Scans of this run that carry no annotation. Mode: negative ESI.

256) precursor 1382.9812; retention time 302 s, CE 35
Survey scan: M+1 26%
1338.589 | 0.44; 1298.000 | 0.37; 1292.896 | 0.35; 1268.572 | 1.00; 1249.557 | 0.27; 1236.147 | 0.56; 1229.946 | 0.61; 1201.069 | 0.54

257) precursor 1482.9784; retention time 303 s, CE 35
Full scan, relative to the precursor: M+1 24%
1452.901 | 0.24; 1414.908 | 0.64; 1391.317 | 1.00

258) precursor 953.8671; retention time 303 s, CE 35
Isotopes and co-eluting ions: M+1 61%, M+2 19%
936.003 | 0.25; 925.279 | 0.55; 896.250 | 0.58; 882.354 | 0.20; 877.541 | 0.52; 863.493 | 0.61; 849.544 | 0.26; 817.455 | 1.00; 807.713 | 0.46

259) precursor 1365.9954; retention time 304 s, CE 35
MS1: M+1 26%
1275.979 | 0.03; 1218.995 | 0.24; 1205.754 | 1.00; 1106.192 | 0.16; 1005.977 | 0.05

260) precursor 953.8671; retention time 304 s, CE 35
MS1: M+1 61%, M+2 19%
932.329 | 0.30; 919.416 | 0.10; 896.460 | 0.16; 882.438 | 0.19; 881.247 | 0.29; 880.454 | 0.51; 865.629 | 0.83; 864.418 | 1.00; 842.193 | 0.08; 826.585 | 0.48
808.536 | 0.11; 807.625 | 0.09; 806.039 | 0.08; 718.387 | 0.31

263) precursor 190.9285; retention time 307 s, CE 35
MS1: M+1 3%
146.831 | 1.00

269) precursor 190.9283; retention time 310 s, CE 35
173.021 | 0.05; 146.870 | 1.00; 127.064 | 0.04; 93.045 | 0.03; 85.064 | 0.02

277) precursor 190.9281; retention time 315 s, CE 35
173.034 | 0.09; 146.914 | 1.00; 127.016 | 0.06; 110.980 | 0.02; 92.956 | 0.04; 86.901 | 0.03; 85.020 | 0.06

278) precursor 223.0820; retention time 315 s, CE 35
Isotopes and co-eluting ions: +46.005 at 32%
204.862 | 0.03; 179.145 | 0.06; 176.905 | 0.03; 163.029 | 1.00

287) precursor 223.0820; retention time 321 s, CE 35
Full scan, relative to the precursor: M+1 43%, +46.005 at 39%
205.017 | 0.03; 180.935 | 0.02; 162.974 | 1.00; 137.138 | 0.02

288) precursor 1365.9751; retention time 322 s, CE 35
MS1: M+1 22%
1205.860 | 1.00

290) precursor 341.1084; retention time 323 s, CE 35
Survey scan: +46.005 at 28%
326.831 | 0.06; 326.036 | 0.10; 322.991 | 0.43; 312.980 | 0.18; 297.799 | 0.15; 296.863 | 0.54; 295.003 | 0.56; 293.029 | 0.09; 269.171 | 0.10; 179.040 | 1.00
160.983 | 0.09; 142.986 | 0.19; 118.935 | 0.11; 113.013 | 0.21

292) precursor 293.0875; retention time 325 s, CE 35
266.098 | 0.12; 265.089 | 0.25; 262.897 | 0.18; 248.975 | 0.58; 246.931 | 0.47; 236.236 | 0.11; 233.034 | 0.31; 222.248 | 0.10; 208.040 | 0.06; 203.126 | 0.25
161.016 | 1.00; 148.981 | 0.35; 130.941 | 0.42; 99.026 | 0.12

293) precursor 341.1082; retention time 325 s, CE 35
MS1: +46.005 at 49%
323.102 | 0.38; 312.954 | 0.12; 297.805 | 0.20; 296.920 | 0.81; 295.045 | 0.24; 281.288 | 0.06; 253.112 | 0.07; 250.959 | 0.09; 236.004 | 0.04; 194.835 | 0.04
179.050 | 1.00; 150.995 | 0.07; 143.052 | 0.13; 113.022 | 0.14

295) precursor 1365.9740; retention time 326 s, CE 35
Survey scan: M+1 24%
1320.046 | 0.09; 1205.992 | 1.00; 736.458 | 0.20

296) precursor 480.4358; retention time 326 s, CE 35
471.524 | 0.14; 462.164 | 0.69; 457.315 | 0.17; 449.755 | 0.15; 436.664 | 0.49; 434.822 | 0.73; 433.859 | 1.00; 417.027 | 0.17; 388.226 | 0.09; 335.108 | 0.43

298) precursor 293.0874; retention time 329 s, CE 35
277.902 | 0.20; 276.083 | 0.20; 274.943 | 0.44; 262.796 | 0.32; 249.033 | 0.72; 247.919 | 0.16; 230.928 | 0.20; 203.018 | 0.32; 174.953 | 0.42; 161.100 | 1.00
155.107 | 0.25; 130.967 | 0.74; 112.939 | 0.17; 100.945 | 0.30

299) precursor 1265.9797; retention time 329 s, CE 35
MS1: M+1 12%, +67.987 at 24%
1105.854 | 1.00

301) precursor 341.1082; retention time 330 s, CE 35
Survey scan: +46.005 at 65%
326.217 | 0.23; 322.957 | 0.42; 297.900 | 0.15; 296.904 | 1.00; 294.954 | 0.55; 281.264 | 0.18; 250.865 | 0.21; 238.909 | 0.15; 178.999 | 0.99; 161.116 | 0.22
143.014 | 0.15; 130.880 | 0.06; 119.045 | 0.10; 113.149 | 0.10

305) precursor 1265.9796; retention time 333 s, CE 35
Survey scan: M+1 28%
1105.911 | 1.00; 1005.830 | 0.19

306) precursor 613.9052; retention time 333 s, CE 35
604.318 | 0.17; 590.272 | 0.14; 582.189 | 1.00; 569.972 | 0.12; 523.635 | 0.55; 516.148 | 0.12; 514.236 | 0.41; 470.078 | 0.35

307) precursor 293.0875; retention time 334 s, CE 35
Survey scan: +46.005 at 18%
283.967 | 0.23; 281.089 | 0.16; 275.101 | 0.26; 265.195 | 0.28; 262.986 | 0.77; 252.857 | 0.21; 249.036 | 1.00; 247.022 | 0.16; 222.208 | 0.15; 203.150 | 0.64
175.133 | 0.10; 161.066 | 0.81; 130.849 | 0.48; 125.045 | 0.09

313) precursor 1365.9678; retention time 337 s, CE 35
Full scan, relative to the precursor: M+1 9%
1205.722 | 1.00; 1105.724 | 0.14

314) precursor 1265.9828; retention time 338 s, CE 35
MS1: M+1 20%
1175.031 | 0.04; 1106.015 | 1.00; 1086.234 | 0.05; 1005.736 | 0.16; 906.029 | 0.02

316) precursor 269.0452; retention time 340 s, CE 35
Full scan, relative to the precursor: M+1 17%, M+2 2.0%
250.904 | 0.16; 241.260 | 0.04; 227.145 | 0.16; 226.099 | 0.09; 225.088 | 1.00; 224.123 | 0.06; 223.079 | 0.13; 201.128 | 0.23; 197.062 | 0.06; 183.127 | 0.19
181.076 | 0.07; 159.006 | 0.04; 150.986 | 0.17; 148.998 | 0.26

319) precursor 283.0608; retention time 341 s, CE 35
268.125 | 1.00; 264.940 | 0.03; 256.104 | 0.05; 255.312 | 0.05; 239.020 | 0.13; 237.123 | 0.06; 197.027 | 0.02

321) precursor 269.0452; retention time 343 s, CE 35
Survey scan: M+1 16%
269.042 | 0.73; 251.024 | 0.15; 227.138 | 0.17; 226.008 | 0.10; 225.046 | 1.00; 223.028 | 0.18; 201.938 | 0.03; 201.076 | 0.26; 197.148 | 0.05; 183.140 | 0.08
181.099 | 0.09; 159.053 | 0.10; 150.948 | 0.15; 149.063 | 0.31

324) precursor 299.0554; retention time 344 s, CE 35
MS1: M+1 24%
283.981 | 1.00; 280.817 | 0.04

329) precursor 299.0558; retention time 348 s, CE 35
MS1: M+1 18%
284.020 | 1.00; 283.001 | 0.02; 254.890 | 0.03

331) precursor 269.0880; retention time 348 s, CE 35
250.899 | 0.16; 241.142 | 0.05; 228.091 | 0.05; 226.955 | 0.16; 226.039 | 0.16; 225.056 | 1.00; 224.180 | 0.11; 223.090 | 0.34; 201.018 | 0.16; 197.038 | 0.11
183.093 | 0.17; 180.995 | 0.11; 151.068 | 0.15; 149.068 | 0.34

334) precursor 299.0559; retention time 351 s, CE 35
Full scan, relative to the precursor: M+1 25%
284.002 | 1.00; 280.830 | 0.02; 255.002 | 0.03

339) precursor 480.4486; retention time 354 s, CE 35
462.987 | 0.62; 462.133 | 0.40; 449.347 | 0.52; 436.127 | 0.54; 435.090 | 1.00; 280.939 | 0.78; 175.093 | 0.32

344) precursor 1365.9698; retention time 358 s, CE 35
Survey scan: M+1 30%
1205.931 | 1.00; 1105.692 | 0.20

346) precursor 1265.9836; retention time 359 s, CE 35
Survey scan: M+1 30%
1106.062 | 1.00; 1006.285 | 0.10

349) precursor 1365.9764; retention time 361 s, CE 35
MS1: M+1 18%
1206.230 | 1.00; 1105.595 | 0.14; 1006.040 | 0.28

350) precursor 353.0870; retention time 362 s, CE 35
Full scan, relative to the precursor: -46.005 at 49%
334.872 | 0.07; 308.919 | 0.47; 307.039 | 0.59; 306.347 | 0.23; 283.206 | 0.03; 264.799 | 0.15; 262.970 | 1.00; 234.997 | 0.03; 218.858 | 0.07; 162.871 | 0.03

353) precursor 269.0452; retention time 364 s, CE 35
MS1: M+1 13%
250.987 | 0.09; 241.173 | 0.04; 227.116 | 0.17; 226.120 | 0.11; 225.068 | 1.00; 224.207 | 0.10; 223.027 | 0.31; 200.981 | 0.22; 197.069 | 0.05; 182.990 | 0.17
181.110 | 0.10; 169.015 | 0.04; 150.940 | 0.14; 149.040 | 0.30

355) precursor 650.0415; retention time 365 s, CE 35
627.020 | 1.00; 606.697 | 0.27; 606.066 | 0.65; 603.778 | 0.77; 588.515 | 0.15; 576.673 | 0.20

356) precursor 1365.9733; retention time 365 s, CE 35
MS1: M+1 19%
1206.034 | 1.00

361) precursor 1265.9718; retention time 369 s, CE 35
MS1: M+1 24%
1105.877 | 1.00; 1006.288 | 0.05

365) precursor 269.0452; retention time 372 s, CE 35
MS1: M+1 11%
250.932 | 0.12; 240.985 | 0.06; 228.070 | 0.03; 227.150 | 0.10; 226.176 | 0.11; 225.042 | 1.00; 224.184 | 0.16; 223.021 | 0.38; 201.083 | 0.21; 197.245 | 0.08
182.977 | 0.15; 181.084 | 0.10; 150.958 | 0.18; 149.023 | 0.36

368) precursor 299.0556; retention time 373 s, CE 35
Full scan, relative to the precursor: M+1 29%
284.047 | 1.00; 253.090 | 0.03

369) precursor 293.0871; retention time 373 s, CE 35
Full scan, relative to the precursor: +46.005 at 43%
274.917 | 1.00; 273.185 | 0.13; 264.972 | 0.43; 263.211 | 0.12; 249.030 | 0.69; 246.839 | 0.18; 233.030 | 0.25; 218.939 | 0.13; 173.138 | 0.12; 161.072 | 0.68
142.941 | 0.18; 131.036 | 0.21; 100.982 | 0.11; 86.899 | 0.15

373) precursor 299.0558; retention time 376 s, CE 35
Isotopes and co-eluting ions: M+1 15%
284.125 | 1.00; 283.054 | 0.02; 254.979 | 0.03; 253.052 | 0.03

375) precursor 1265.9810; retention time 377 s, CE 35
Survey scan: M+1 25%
1210.158 | 0.04; 1119.294 | 0.04; 1105.840 | 1.00; 1006.008 | 0.24

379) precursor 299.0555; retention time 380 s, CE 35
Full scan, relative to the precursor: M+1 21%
284.136 | 1.00; 254.804 | 0.03

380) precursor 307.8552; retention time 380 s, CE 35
289.951 | 0.05; 277.692 | 0.03; 263.807 | 1.00; 261.936 | 0.06; 261.168 | 0.04; 259.904 | 0.02; 251.238 | 0.03; 245.843 | 0.02; 217.914 | 0.03; 187.098 | 0.10
163.085 | 0.22; 144.965 | 0.04; 114.867 | 0.02

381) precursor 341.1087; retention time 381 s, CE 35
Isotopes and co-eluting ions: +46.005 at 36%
327.817 | 0.06; 322.915 | 0.10; 298.023 | 0.13; 296.893 | 0.36; 295.016 | 0.43; 251.080 | 0.03; 243.866 | 0.03; 178.992 | 1.00; 161.093 | 0.14; 143.067 | 0.08
130.911 | 0.05; 112.999 | 0.04

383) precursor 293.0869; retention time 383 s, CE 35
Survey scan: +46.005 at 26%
274.949 | 1.00; 265.230 | 0.14; 262.924 | 0.43; 251.159 | 0.15; 248.990 | 0.24; 246.963 | 0.61; 236.252 | 0.38; 232.827 | 0.21; 221.190 | 0.35; 205.163 | 0.13
202.914 | 0.30; 160.984 | 0.34; 130.885 | 0.77; 124.929 | 0.18

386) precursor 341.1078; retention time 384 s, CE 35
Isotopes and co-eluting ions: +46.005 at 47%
326.107 | 0.09; 323.075 | 0.36; 299.142 | 0.14; 297.833 | 0.19; 296.873 | 1.00; 295.035 | 0.86; 281.201 | 0.08; 278.963 | 0.20; 269.089 | 0.11; 255.117 | 0.10
246.897 | 0.29; 226.993 | 0.08; 179.021 | 0.94; 160.884 | 0.12

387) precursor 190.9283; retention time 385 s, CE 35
176.077 | 0.02; 173.157 | 0.07; 170.995 | 0.04; 161.050 | 0.02; 146.908 | 1.00; 127.074 | 0.07; 110.971 | 0.02; 93.022 | 0.06; 84.959 | 0.12

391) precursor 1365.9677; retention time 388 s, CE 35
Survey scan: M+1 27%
1205.932 | 1.00; 1105.778 | 0.41; 1058.227 | 0.11

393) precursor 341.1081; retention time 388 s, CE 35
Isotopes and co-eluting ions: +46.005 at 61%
326.240 | 0.11; 323.893 | 0.19; 323.135 | 0.71; 312.921 | 0.39; 297.881 | 0.32; 296.864 | 0.78; 296.134 | 0.29; 295.066 | 0.92; 270.312 | 0.10; 250.996 | 0.10
244.845 | 0.10; 179.030 | 1.00; 142.970 | 0.14; 118.946 | 0.20

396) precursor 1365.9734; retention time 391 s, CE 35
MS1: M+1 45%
1321.278 | 0.10; 1205.833 | 1.00; 1106.016 | 0.77

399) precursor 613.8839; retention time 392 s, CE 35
590.464 | 1.00; 569.608 | 0.30; 340.122 | 0.22; 308.312 | 0.19; 254.295 | 0.21

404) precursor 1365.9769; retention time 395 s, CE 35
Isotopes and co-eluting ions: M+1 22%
1365.984 | 0.52; 1209.253 | 0.25; 1206.020 | 1.00; 1106.126 | 0.15

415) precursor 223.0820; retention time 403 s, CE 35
163.082 | 1.00

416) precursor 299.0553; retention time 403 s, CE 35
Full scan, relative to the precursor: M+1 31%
284.023 | 1.00; 281.106 | 0.02; 254.847 | 0.03; 252.877 | 0.02

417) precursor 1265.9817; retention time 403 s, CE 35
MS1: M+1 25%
1105.773 | 1.00; 1006.183 | 0.17; 905.848 | 0.08

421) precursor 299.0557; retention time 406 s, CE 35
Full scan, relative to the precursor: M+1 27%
284.066 | 1.00; 281.134 | 0.03; 253.171 | 0.03

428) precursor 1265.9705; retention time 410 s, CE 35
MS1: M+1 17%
1246.130 | 0.06; 1242.551 | 0.33; 1105.866 | 1.00; 1006.202 | 0.26; 906.075 | 0.03

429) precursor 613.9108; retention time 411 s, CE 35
607.379 | 0.95; 585.545 | 0.48; 570.727 | 0.72; 569.714 | 0.56; 568.891 | 0.33; 568.195 | 0.26; 567.291 | 1.00; 513.866 | 0.60; 400.228 | 0.40; 340.009 | 0.35

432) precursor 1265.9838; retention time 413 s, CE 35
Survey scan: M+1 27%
1199.302 | 0.34; 1105.939 | 1.00; 1005.857 | 0.45; 905.989 | 0.04

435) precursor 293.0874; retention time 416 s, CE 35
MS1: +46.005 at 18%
274.885 | 0.52; 264.009 | 0.13; 248.898 | 0.62; 246.811 | 0.60; 245.221 | 0.09; 236.189 | 0.16; 232.995 | 0.37; 221.126 | 0.15; 218.966 | 0.21; 205.078 | 0.11
193.226 | 0.14; 175.030 | 0.33; 160.945 | 1.00; 148.954 | 0.46

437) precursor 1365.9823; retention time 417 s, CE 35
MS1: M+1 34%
1205.877 | 1.00; 1105.894 | 0.24

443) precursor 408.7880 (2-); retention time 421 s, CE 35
364.693 | 1.00; 363.087 | 0.03; 340.844 | 0.04; 334.858 | 0.10

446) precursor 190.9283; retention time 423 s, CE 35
176.069 | 0.02; 173.107 | 0.06; 171.061 | 0.02; 163.167 | 0.02; 154.933 | 0.03; 146.929 | 1.00; 127.057 | 0.04; 93.014 | 0.04; 84.925 | 0.08

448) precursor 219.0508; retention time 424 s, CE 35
204.153 | 0.40; 200.990 | 0.13; 199.188 | 0.06; 191.149 | 0.06; 189.052 | 0.06; 177.096 | 0.13; 174.901 | 0.91; 173.054 | 1.00; 161.175 | 0.08; 159.102 | 0.06
151.073 | 0.05

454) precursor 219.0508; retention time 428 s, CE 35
204.085 | 0.02; 201.943 | 0.10; 200.998 | 0.08; 198.915 | 0.03; 191.092 | 0.21; 183.019 | 0.07; 180.998 | 0.03; 177.783 | 0.06; 174.960 | 0.62; 173.096 | 1.00
163.062 | 0.08; 160.946 | 0.04; 147.136 | 0.07; 128.940 | 0.04

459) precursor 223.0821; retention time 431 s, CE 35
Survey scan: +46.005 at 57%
205.077 | 0.06; 177.103 | 0.03; 163.119 | 1.00; 118.984 | 0.02

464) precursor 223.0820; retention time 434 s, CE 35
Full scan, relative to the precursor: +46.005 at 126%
163.049 | 1.00

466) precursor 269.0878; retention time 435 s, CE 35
250.990 | 0.10; 241.140 | 0.07; 227.123 | 0.16; 226.106 | 0.08; 225.097 | 1.00; 223.106 | 0.44; 213.077 | 0.03; 206.913 | 0.04; 201.093 | 0.22; 196.949 | 0.06
183.051 | 0.10; 181.092 | 0.09; 151.001 | 0.15; 149.008 | 0.24

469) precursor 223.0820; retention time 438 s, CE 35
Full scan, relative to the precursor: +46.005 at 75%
205.026 | 0.03; 179.125 | 0.03; 176.916 | 0.04; 162.983 | 1.00

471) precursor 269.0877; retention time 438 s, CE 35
250.925 | 0.07; 227.111 | 0.13; 226.211 | 0.19; 225.120 | 1.00; 224.014 | 0.06; 223.030 | 0.41; 201.090 | 0.28; 196.994 | 0.04; 184.883 | 0.04; 183.037 | 0.18
181.197 | 0.08; 159.004 | 0.04; 151.025 | 0.16; 149.067 | 0.20

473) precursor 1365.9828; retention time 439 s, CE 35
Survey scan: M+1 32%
1268.480 | 0.03; 1205.942 | 1.00; 1106.094 | 0.10; 1006.162 | 0.03

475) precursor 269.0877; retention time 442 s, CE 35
251.139 | 0.10; 227.188 | 0.14; 226.088 | 0.12; 225.120 | 1.00; 224.060 | 0.05; 223.157 | 0.48; 201.090 | 0.18; 197.127 | 0.06; 182.862 | 0.17; 181.073 | 0.16
168.875 | 0.03; 159.028 | 0.08; 150.920 | 0.17; 148.962 | 0.24

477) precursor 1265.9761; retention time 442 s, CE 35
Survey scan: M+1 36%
1246.183 | 0.03; 1230.449 | 0.10; 1105.985 | 1.00; 1006.135 | 0.07; 906.260 | 0.12

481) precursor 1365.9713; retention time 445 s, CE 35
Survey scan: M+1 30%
1345.886 | 0.10; 1263.195 | 0.70; 1206.021 | 0.89; 1106.240 | 1.00; 778.875 | 0.55

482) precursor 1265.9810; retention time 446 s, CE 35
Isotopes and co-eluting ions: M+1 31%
1106.045 | 1.00; 1006.297 | 0.38

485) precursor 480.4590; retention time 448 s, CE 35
462.705 | 0.11; 461.807 | 1.00; 445.005 | 0.23; 435.054 | 0.79; 433.952 | 0.15; 405.292 | 0.37; 393.215 | 0.35; 390.151 | 0.31; 204.923 | 0.38

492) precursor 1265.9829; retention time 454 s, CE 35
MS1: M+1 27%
1245.606 | 0.06; 1105.938 | 1.00; 1006.132 | 0.08; 1005.338 | 0.04; 506.214 | 0.07

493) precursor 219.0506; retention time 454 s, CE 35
204.089 | 0.07; 201.023 | 0.16; 191.880 | 0.08; 191.005 | 0.22; 186.802 | 0.03; 174.990 | 1.00; 172.996 | 0.75; 147.146 | 0.19; 144.106 | 0.05; 129.059 | 0.12
93.057 | 0.07

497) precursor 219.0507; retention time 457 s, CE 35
202.761 | 0.09; 200.925 | 0.04; 200.157 | 0.04; 191.146 | 0.07; 190.173 | 0.07; 177.073 | 0.08; 176.191 | 0.09; 174.953 | 1.00; 173.823 | 0.08; 173.080 | 0.84
162.847 | 0.04; 147.046 | 0.03; 145.066 | 0.02; 125.106 | 0.04

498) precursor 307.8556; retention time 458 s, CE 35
290.164 | 0.02; 289.238 | 0.03; 266.198 | 0.03; 263.784 | 1.00; 233.144 | 0.03; 163.005 | 0.11; 145.090 | 0.03

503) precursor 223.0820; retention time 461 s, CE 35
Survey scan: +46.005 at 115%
179.033 | 0.03; 163.100 | 1.00

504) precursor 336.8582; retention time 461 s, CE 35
319.085 | 0.42; 309.130 | 0.08; 292.983 | 1.00; 292.333 | 0.30; 290.822 | 0.33; 277.223 | 0.16; 263.247 | 0.04; 249.015 | 0.34; 193.214 | 0.05; 190.912 | 0.63

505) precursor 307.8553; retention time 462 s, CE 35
290.171 | 0.04; 278.943 | 0.02; 277.161 | 0.03; 263.774 | 1.00; 260.964 | 0.03; 247.114 | 0.03; 239.979 | 0.05; 217.995 | 0.08; 192.212 | 0.02; 190.845 | 0.03
163.087 | 0.19

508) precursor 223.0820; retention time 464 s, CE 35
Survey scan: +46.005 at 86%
205.000 | 0.03; 176.881 | 0.02; 163.044 | 1.00

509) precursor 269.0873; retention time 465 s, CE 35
250.991 | 0.10; 241.063 | 0.06; 227.028 | 0.10; 226.128 | 0.14; 225.038 | 1.00; 223.956 | 0.07; 223.080 | 0.41; 213.104 | 0.04; 201.011 | 0.26; 196.985 | 0.10
183.066 | 0.14; 181.097 | 0.14; 151.032 | 0.13; 148.959 | 0.33

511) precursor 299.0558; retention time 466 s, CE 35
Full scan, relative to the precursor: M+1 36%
284.116 | 1.00; 253.139 | 0.04

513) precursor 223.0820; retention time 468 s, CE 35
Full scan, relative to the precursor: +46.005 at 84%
205.035 | 0.02; 163.110 | 1.00

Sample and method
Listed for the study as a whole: Petroselinum crispum, blank sample
MS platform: LTQ-FT (Thermo Fisher Scientific)
Sample: treatment: greenhouse grown; cultivar: Paramount; organism: Petroselinum crispum; tissue: shoot
Data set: LC-MS analysis of parsley
Repository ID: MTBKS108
